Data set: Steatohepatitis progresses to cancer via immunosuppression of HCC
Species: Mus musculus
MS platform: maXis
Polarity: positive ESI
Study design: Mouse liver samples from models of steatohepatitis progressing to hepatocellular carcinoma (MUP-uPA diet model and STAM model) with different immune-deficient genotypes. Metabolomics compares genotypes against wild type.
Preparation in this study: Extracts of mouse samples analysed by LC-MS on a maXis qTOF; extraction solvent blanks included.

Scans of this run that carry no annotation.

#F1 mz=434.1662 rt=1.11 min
137.044 [100.00]; 269.083 [21.24]; 432.245 [4.85]; 166.082 [3.96]; 432.274 [3.53]; 323.161 [3.27]; 374.165 [2.90]; 152.058 [2.69]; 270.096 [2.58]; 174.966 [2.32]; 224.047 [2.16]; 272.108 [2.16]; 414.210 [2.16]; 120.079 [2.06]

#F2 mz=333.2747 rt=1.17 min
166.084 [100.00]; 120.079 [55.66]; 167.089 [20.41]; 333.275 [16.54]; 331.257 [14.21]; 121.082 [6.85]; 217.078 [5.25]; 149.058 [4.30]; 129.101 [3.94]; 163.108 [3.64]; 199.141 [3.57]; 230.076 [3.50]; 260.162 [3.28]; 303.038 [2.99]

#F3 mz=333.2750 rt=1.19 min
166.084 [100.00]; 120.080 [69.34]; 331.258 [21.84]; 333.275 [18.92]; 121.083 [11.29]; 131.047 [6.66]; 167.088 [6.58]; 149.060 [6.28]; 84.043 [5.46]; 217.083 [5.24]; 129.100 [4.04]; 86.098 [3.67]; 166.033 [3.59]; 188.026 [2.99]

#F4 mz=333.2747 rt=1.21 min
166.085 [100.00]; 120.079 [77.64]; 331.260 [21.02]; 333.277 [19.76]; 167.089 [14.45]; 189.084 [14.22]; 331.195 [6.33]; 171.076 [6.02]; 129.101 [5.55]; 121.082 [5.39]; 147.075 [4.45]; 189.058 [3.75]; 161.088 [3.44]; 316.262 [3.36]

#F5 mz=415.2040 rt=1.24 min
250.126 [100.00]; 204.083 [72.61]; 137.043 [43.51]; 126.053 [28.25]; 187.106 [14.69]; 251.133 [13.13]; 120.080 [11.58]; 205.087 [11.58]; 186.075 [11.30]; 144.062 [11.16]; 138.052 [8.90]; 413.201 [8.76]; 186.053 [8.62]; 413.249 [8.19]

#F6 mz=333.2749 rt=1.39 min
333.275 [100.00]; 331.262 [89.11]; 201.127 [21.40]; 331.191 [17.54]; 147.075 [17.19]; 225.104 [15.44]; 173.135 [14.04]; 306.095 [14.04]; 245.223 [13.33]; 267.100 [12.99]; 217.084 [12.63]; 232.126 [12.63]; 223.107 [12.28]; 314.119 [12.28]

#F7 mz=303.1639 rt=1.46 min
285.283 [100.00]; 183.111 [78.34]; 197.124 [58.75]; 286.134 [57.74]; 141.101 [52.58]; 274.063 [49.47]; 172.069 [48.46]; 143.117 [46.38]; 257.236 [46.38]; 155.045 [44.33]; 120.083 [41.22]; 167.116 [39.17]; 285.179 [39.17]; 239.063 [37.09]

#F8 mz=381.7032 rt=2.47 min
120.079 [100.00]; 249.121 [43.33]; 277.116 [40.77]; 381.705 [37.26]; 129.101 [29.30]; 86.095 [23.22]; 199.103 [15.00]; 260.194 [13.59]; 201.123 [12.18]; 136.074 [11.30]; 214.117 [10.15]; 379.231 [9.53]; 110.071 [8.39]; 355.202 [7.06]

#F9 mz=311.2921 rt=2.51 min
311.294 [100.00]; 120.078 [65.53]; 247.241 [58.64]; 265.251 [56.15]; 266.253 [43.85]; 123.116 [39.40]; 86.095 [38.43]; 129.099 [32.03]; 190.177 [30.54]; 151.151 [29.57]; 177.162 [29.05]; 248.239 [29.05]; 116.068 [28.08]; 233.125 [28.08]

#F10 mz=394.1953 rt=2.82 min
229.116 [100.00]; 86.095 [98.98]; 166.086 [92.43]; 120.078 [71.20]; 201.121 [62.62]; 392.219 [61.10]; 116.068 [54.04]; 281.112 [52.51]; 104.050 [49.49]; 263.103 [39.38]; 228.132 [37.86]; 132.099 [36.36]; 392.147 [35.35]; 200.135 [33.82]

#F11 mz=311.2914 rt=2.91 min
311.293 [100.00]; 81.071 [31.59]; 86.095 [31.59]; 247.236 [26.73]; 245.224 [26.39]; 121.099 [24.66]; 309.277 [21.88]; 309.125 [17.36]; 125.092 [16.66]; 263.233 [16.66]; 182.082 [16.32]; 95.085 [15.97]; 309.199 [15.28]; 309.165 [14.59]

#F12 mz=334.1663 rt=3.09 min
334.166 [100.00]; 126.090 [39.11]; 195.139 [22.88]; 215.132 [21.03]; 116.068 [19.56]; 95.085 [18.08]; 86.095 [16.60]; 260.077 [15.50]; 273.133 [14.39]; 332.109 [13.65]; 235.124 [12.92]; 332.172 [12.55]; 93.069 [12.18]; 119.081 [12.18]

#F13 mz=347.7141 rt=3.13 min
132.098 [100.00]; 86.095 [85.99]; 293.205 [40.58]; 223.155 [35.74]; 110.068 [28.49]; 345.692 [28.49]; 173.086 [24.16]; 178.129 [22.71]; 295.892 [21.25]; 131.115 [20.29]; 185.107 [19.32]; 345.856 [19.32]; 329.179 [18.84]; 198.251 [17.87]

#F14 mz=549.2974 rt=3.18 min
549.302 [100.00]; 187.141 [68.16]; 86.095 [51.12]; 546.296 [48.88]; 546.348 [48.88]; 120.078 [47.09]; 213.121 [46.63]; 228.133 [46.19]; 215.139 [45.75]; 147.111 [41.70]; 118.082 [39.92]; 457.229 [36.33]; 547.298 [34.52]; 166.083 [33.64]

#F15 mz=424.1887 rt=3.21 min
303.167 [100.00]; 180.100 [82.42]; 124.074 [11.02]; 304.171 [8.12]; 422.177 [8.06]; 197.129 [5.87]; 196.132 [5.69]; 181.109 [5.57]; 303.124 [5.03]; 116.069 [4.97]; 310.169 [4.91]; 158.089 [4.42]; 196.056 [4.36]; 424.193 [4.36]

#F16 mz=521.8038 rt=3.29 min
436.749 [100.00]; 120.079 [96.00]; 521.802 [90.92]; 318.180 [61.08]; 363.216 [57.71]; 136.076 [49.34]; 86.096 [44.29]; 171.111 [43.29]; 519.264 [42.63]; 143.112 [35.91]; 428.265 [32.89]; 437.257 [32.89]; 296.162 [29.54]; 185.091 [28.52]

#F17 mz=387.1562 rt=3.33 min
180.099 [100.00]; 305.182 [33.69]; 306.185 [10.16]; 134.095 [7.58]; 385.209 [6.48]; 120.079 [5.95]; 138.090 [5.74]; 181.103 [5.53]; 303.167 [4.90]; 126.092 [4.74]; 385.171 [3.68]; 213.116 [3.37]; 213.161 [3.26]; 215.138 [3.05]

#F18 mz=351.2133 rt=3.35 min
315.194 [100.00]; 349.200 [33.59]; 120.078 [25.61]; 304.190 [24.40]; 229.156 [23.21]; 316.200 [23.21]; 333.204 [22.80]; 199.142 [22.40]; 149.133 [22.00]; 86.097 [19.20]; 213.167 [17.60]; 233.114 [17.60]; 326.166 [17.60]; 349.166 [17.20]

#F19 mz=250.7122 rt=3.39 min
242.208 [100.00]; 233.195 [73.00]; 149.130 [72.02]; 141.817 [58.98]; 233.127 [54.98]; 145.102 [52.00]; 243.191 [50.98]; 116.079 [50.00]; 217.140 [45.00]; 159.119 [40.99]; 192.145 [39.99]; 249.143 [39.99]; 164.899 [38.99]; 209.042 [38.99]

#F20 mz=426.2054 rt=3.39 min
180.100 [100.00]; 305.183 [29.22]; 181.102 [13.78]; 424.182 [9.03]; 306.189 [7.48]; 120.080 [3.37]; 327.121 [2.87]; 116.070 [2.46]; 121.101 [2.39]; 424.230 [2.29]; 173.129 [2.19]; 126.088 [2.12]; 389.272 [2.02]; 136.075 [1.99]

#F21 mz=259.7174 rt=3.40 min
159.115 [100.00]; 242.205 [82.96]; 259.714 [75.00]; 81.072 [64.79]; 251.212 [64.79]; 237.214 [63.62]; 247.088 [42.04]; 147.118 [40.92]; 150.119 [39.77]; 187.085 [38.65]; 121.061 [37.50]; 145.087 [37.50]; 225.121 [37.50]; 164.124 [36.35]

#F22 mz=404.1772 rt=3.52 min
404.177 [100.00]; 230.114 [19.89]; 86.096 [19.53]; 386.174 [16.97]; 116.068 [13.87]; 387.248 [12.77]; 323.197 [11.86]; 202.117 [11.13]; 167.108 [10.40]; 227.075 [10.03]; 229.154 [9.85]; 143.084 [9.67]; 193.056 [9.49]; 279.117 [9.49]

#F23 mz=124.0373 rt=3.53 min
124.039 [100.00]; 78.034 [7.59]; 116.970 [4.09]; 99.868 [3.80]; 113.961 [3.21]

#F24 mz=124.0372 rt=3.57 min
124.037 [100.00]; 99.947 [10.50]; 80.054 [6.56]

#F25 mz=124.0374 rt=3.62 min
124.038 [100.00]; 80.052 [9.07]

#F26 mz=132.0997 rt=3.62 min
86.096 [100.00]; 132.102 [61.67]; 113.959 [13.92]; 110.026 [8.66]; 88.012 [6.82]

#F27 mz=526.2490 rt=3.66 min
150.056 [100.00]; 279.228 [12.35]; 133.030 [11.30]; 104.052 [5.76]; 86.095 [5.48]; 151.059 [4.12]; 152.054 [3.04]; 524.237 [2.53]; 523.373 [2.50]; 120.080 [2.13]; 526.244 [2.07]; 189.123 [1.96]; 469.336 [1.87]; 129.100 [1.82]

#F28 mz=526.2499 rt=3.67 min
150.056 [100.00]; 133.031 [18.73]; 279.229 [11.74]; 104.052 [10.52]; 129.101 [5.67]; 523.253 [4.63]; 86.095 [4.45]; 152.050 [3.97]; 481.247 [3.14]; 524.243 [3.10]; 412.144 [3.01]; 523.345 [2.84]; 524.332 [2.79]; 349.205 [2.66]

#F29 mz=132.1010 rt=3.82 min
132.102 [100.00]; 86.096 [34.06]; 121.032 [10.35]

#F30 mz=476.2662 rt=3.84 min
130.048 [100.00]; 476.265 [38.35]; 84.042 [16.09]; 329.214 [10.39]; 245.097 [8.91]; 88.038 [6.85]; 311.198 [6.27]; 474.246 [5.78]; 474.307 [5.20]; 120.076 [5.11]; 171.112 [4.79]; 277.216 [4.79]; 348.108 [4.62]; 358.208 [4.62]

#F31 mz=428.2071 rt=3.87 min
146.025 [100.00]; 428.205 [27.78]; 100.018 [10.17]; 116.067 [8.81]; 293.184 [8.49]; 147.031 [7.97]; 148.019 [7.76]; 204.065 [6.81]; 159.078 [6.29]; 165.126 [5.98]; 401.134 [5.98]; 333.207 [5.87]; 147.111 [5.66]; 181.062 [5.35]

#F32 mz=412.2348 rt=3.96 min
295.220 [100.00]; 279.229 [68.16]; 277.215 [62.94]; 412.229 [53.17]; 99.081 [42.33]; 133.097 [33.72]; 296.230 [23.22]; 377.217 [22.47]; 394.243 [20.59]; 268.169 [20.23]; 95.087 [19.85]; 294.229 [18.73]; 163.105 [17.98]; 229.156 [17.60]

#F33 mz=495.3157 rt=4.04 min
213.121 [100.00]; 312.189 [24.05]; 126.023 [15.21]; 480.264 [10.06]; 495.318 [9.57]; 493.238 [9.45]; 173.133 [8.34]; 434.332 [7.86]; 157.094 [7.48]; 214.126 [7.24]; 493.327 [7.12]; 147.112 [6.99]; 86.097 [6.87]; 184.070 [6.87]

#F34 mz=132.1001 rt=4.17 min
132.099 [100.00]; 86.096 [73.10]; 113.964 [21.15]; 108.985 [12.50]

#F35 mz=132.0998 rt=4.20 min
86.096 [100.00]; 132.099 [85.89]; 122.018 [12.37]; 86.048 [11.31]; 113.963 [8.48]

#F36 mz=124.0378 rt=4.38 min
124.037 [100.00]; 124.087 [26.10]; 123.056 [25.88]

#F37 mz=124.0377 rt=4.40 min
124.037 [100.00]; 99.948 [5.69]

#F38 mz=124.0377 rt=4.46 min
124.037 [100.00]; 78.033 [9.48]

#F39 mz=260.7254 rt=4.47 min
243.221 [100.00]; 225.142 [42.31]; 234.204 [41.21]; 201.955 [32.96]; 188.163 [30.76]; 219.110 [30.76]; 259.086 [29.66]; 206.177 [28.56]; 241.136 [27.47]; 245.134 [24.17]; 84.089 [21.42]; 149.135 [20.87]; 202.186 [20.32]; 251.120 [19.78]

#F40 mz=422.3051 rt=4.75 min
196.131 [100.00]; 309.216 [97.02]; 168.137 [92.04]; 369.245 [46.51]; 407.276 [43.19]; 371.255 [35.21]; 354.260 [34.55]; 389.268 [33.54]; 353.245 [31.88]; 189.117 [29.91]; 387.251 [24.26]; 372.259 [22.92]; 324.266 [22.25]; 147.115 [20.94]

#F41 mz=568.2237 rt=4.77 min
545.208 [100.00]; 527.197 [54.64]; 411.219 [45.85]; 429.227 [31.62]; 393.207 [26.66]; 546.215 [20.43]; 447.241 [18.05]; 528.198 [10.91]; 412.220 [9.74]; 509.180 [9.29]; 547.208 [7.79]; 394.212 [7.27]; 430.225 [6.79]; 448.249 [6.70]

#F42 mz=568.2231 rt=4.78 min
545.210 [100.00]; 411.219 [54.35]; 527.199 [53.52]; 429.230 [36.65]; 393.210 [31.05]; 546.213 [28.78]; 447.241 [20.34]; 528.199 [17.40]; 547.208 [11.29]; 465.248 [10.97]; 412.223 [10.56]; 394.211 [8.91]; 448.245 [8.80]; 509.187 [8.39]

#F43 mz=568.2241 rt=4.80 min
545.208 [100.00]; 527.197 [61.57]; 411.220 [46.24]; 429.229 [28.52]; 447.244 [25.12]; 393.207 [21.74]; 528.201 [21.68]; 546.216 [18.47]; 509.186 [16.63]; 547.211 [12.74]; 491.180 [11.64]; 412.223 [10.84]; 430.235 [10.16]; 465.246 [9.79]

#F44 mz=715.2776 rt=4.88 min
369.133 [100.00]; 370.137 [21.04]; 347.151 [11.23]; 313.079 [9.10]; 713.108 [7.56]; 713.376 [7.45]; 309.174 [6.38]; 365.178 [5.91]; 447.242 [5.79]; 359.171 [5.67]; 470.171 [5.55]; 389.269 [5.44]; 130.064 [5.20]; 266.156 [5.20]

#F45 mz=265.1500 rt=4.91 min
224.123 [100.00]; 254.139 [75.98]; 161.132 [47.61]; 263.151 [43.60]; 233.126 [41.99]; 236.134 [38.79]; 253.838 [34.01]; 255.123 [25.20]; 81.072 [24.00]; 119.080 [22.40]; 178.082 [22.00]; 196.092 [21.59]; 215.116 [21.59]; 254.097 [21.59]

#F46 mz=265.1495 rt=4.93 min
215.115 [100.00]; 254.143 [82.03]; 263.148 [81.25]; 233.125 [55.47]; 81.074 [45.31]; 241.124 [42.19]; 137.057 [39.06]; 236.126 [35.94]; 223.120 [34.38]; 231.105 [34.38]; 156.067 [32.03]; 202.165 [32.03]; 214.109 [30.47]; 159.116 [28.91]

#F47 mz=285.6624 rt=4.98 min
224.124 [100.00]; 215.118 [69.04]; 233.127 [57.67]; 260.144 [53.42]; 251.137 [43.19]; 242.132 [30.96]; 272.150 [29.42]; 159.115 [19.90]; 190.090 [17.35]; 206.111 [14.79]; 271.124 [13.77]; 171.085 [13.61]; 244.133 [12.93]; 197.107 [12.07]

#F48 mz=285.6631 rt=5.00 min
224.123 [100.00]; 242.133 [41.85]; 260.148 [38.79]; 215.117 [29.44]; 251.140 [29.13]; 272.157 [26.29]; 233.128 [25.56]; 263.151 [18.51]; 206.114 [17.35]; 200.111 [10.94]; 178.093 [10.72]; 197.105 [9.99]; 105.070 [9.57]; 274.158 [9.15]

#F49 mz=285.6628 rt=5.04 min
224.123 [100.00]; 215.117 [63.13]; 233.128 [42.82]; 242.131 [31.98]; 251.136 [29.96]; 260.140 [28.17]; 206.111 [27.64]; 274.156 [22.36]; 263.149 [17.35]; 272.153 [14.23]; 271.117 [10.97]; 194.097 [10.03]; 187.102 [9.48]; 199.058 [9.48]

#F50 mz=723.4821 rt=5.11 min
373.270 [100.00]; 355.261 [57.42]; 374.275 [31.49]; 391.283 [21.88]; 315.195 [15.55]; 356.264 [12.02]; 337.251 [9.99]; 392.288 [8.40]; 269.185 [7.93]; 251.178 [5.36]; 297.183 [5.07]; 316.195 [4.69]; 147.115 [4.08]; 199.142 [3.97]

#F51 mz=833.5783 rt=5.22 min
632.411 [100.00]; 389.266 [99.80]; 632.916 [78.03]; 431.276 [58.98]; 426.320 [37.74]; 391.281 [34.59]; 355.259 [33.54]; 633.414 [33.28]; 373.271 [31.64]; 425.286 [29.69]; 407.278 [28.17]; 371.254 [22.58]; 353.246 [21.30]; 390.269 [18.14]

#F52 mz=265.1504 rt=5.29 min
224.122 [100.00]; 263.150 [38.28]; 233.119 [30.47]; 254.144 [27.73]; 251.141 [23.83]; 206.115 [23.05]; 215.117 [21.48]; 109.101 [20.31]; 225.126 [19.92]; 225.163 [18.75]; 187.085 [17.97]; 177.069 [17.19]; 131.087 [16.80]; 233.084 [16.02]

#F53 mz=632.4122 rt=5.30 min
355.260 [100.00]; 632.414 [92.38]; 538.252 [79.98]; 623.407 [60.79]; 465.254 [58.01]; 447.238 [52.39]; 411.222 [36.40]; 630.301 [34.79]; 356.266 [29.59]; 373.275 [27.20]; 466.251 [25.61]; 483.249 [25.20]; 629.384 [24.40]; 320.166 [22.00]

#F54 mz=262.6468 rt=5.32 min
224.123 [100.00]; 242.133 [70.46]; 261.134 [44.82]; 168.076 [21.68]; 233.127 [20.69]; 196.094 [20.20]; 93.068 [19.21]; 223.145 [18.23]; 236.128 [17.24]; 209.187 [16.75]; 119.045 [15.76]; 91.049 [14.78]; 205.029 [13.79]; 212.089 [13.31]

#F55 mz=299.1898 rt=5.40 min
299.188 [100.00]; 93.069 [11.36]; 147.070 [10.25]; 97.100 [7.48]; 175.117 [5.12]; 143.093 [4.85]; 96.087 [4.71]; 205.091 [4.71]; 255.208 [4.71]; 279.232 [4.71]; 261.110 [4.57]; 281.194 [4.57]; 288.154 [4.57]; 156.075 [4.29]

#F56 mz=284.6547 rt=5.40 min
215.115 [100.00]; 224.121 [96.24]; 251.143 [91.26]; 242.136 [86.87]; 263.150 [63.77]; 254.141 [59.38]; 206.115 [53.76]; 271.117 [43.12]; 223.110 [42.50]; 232.123 [38.75]; 253.138 [38.75]; 214.109 [37.50]; 227.125 [37.50]; 97.101 [32.50]

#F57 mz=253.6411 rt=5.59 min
224.125 [100.00]; 233.128 [90.19]; 107.084 [61.43]; 242.136 [45.09]; 251.141 [40.53]; 195.123 [33.98]; 217.075 [33.98]; 206.115 [32.69]; 94.076 [31.37]; 145.101 [27.44]; 211.119 [27.44]; 215.129 [26.15]; 187.087 [24.18]; 224.069 [24.18]

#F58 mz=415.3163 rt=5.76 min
357.273 [100.00]; 413.302 [63.77]; 161.130 [47.16]; 135.114 [33.19]; 81.072 [32.75]; 397.304 [26.64]; 201.163 [25.77]; 175.104 [24.90]; 375.276 [24.90]; 395.286 [24.45]; 169.118 [22.71]; 339.264 [22.71]; 160.115 [20.96]; 153.091 [20.52]

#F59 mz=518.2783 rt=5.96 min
495.262 [100.00]; 449.260 [45.53]; 467.269 [44.17]; 413.233 [37.18]; 431.244 [32.79]; 496.263 [30.03]; 395.221 [27.86]; 450.263 [15.37]; 477.265 [13.85]; 414.233 [13.57]; 468.274 [9.33]; 465.241 [9.05]; 515.265 [8.50]; 183.118 [8.37]

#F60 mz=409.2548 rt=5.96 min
409.254 [100.00]; 371.254 [22.34]; 389.268 [21.90]; 353.245 [18.70]; 357.273 [17.91]; 391.279 [17.72]; 373.276 [12.05]; 355.260 [11.17]; 335.233 [10.82]; 354.252 [7.00]; 391.373 [6.82]; 271.226 [6.74]; 372.260 [6.65]; 407.242 [6.56]
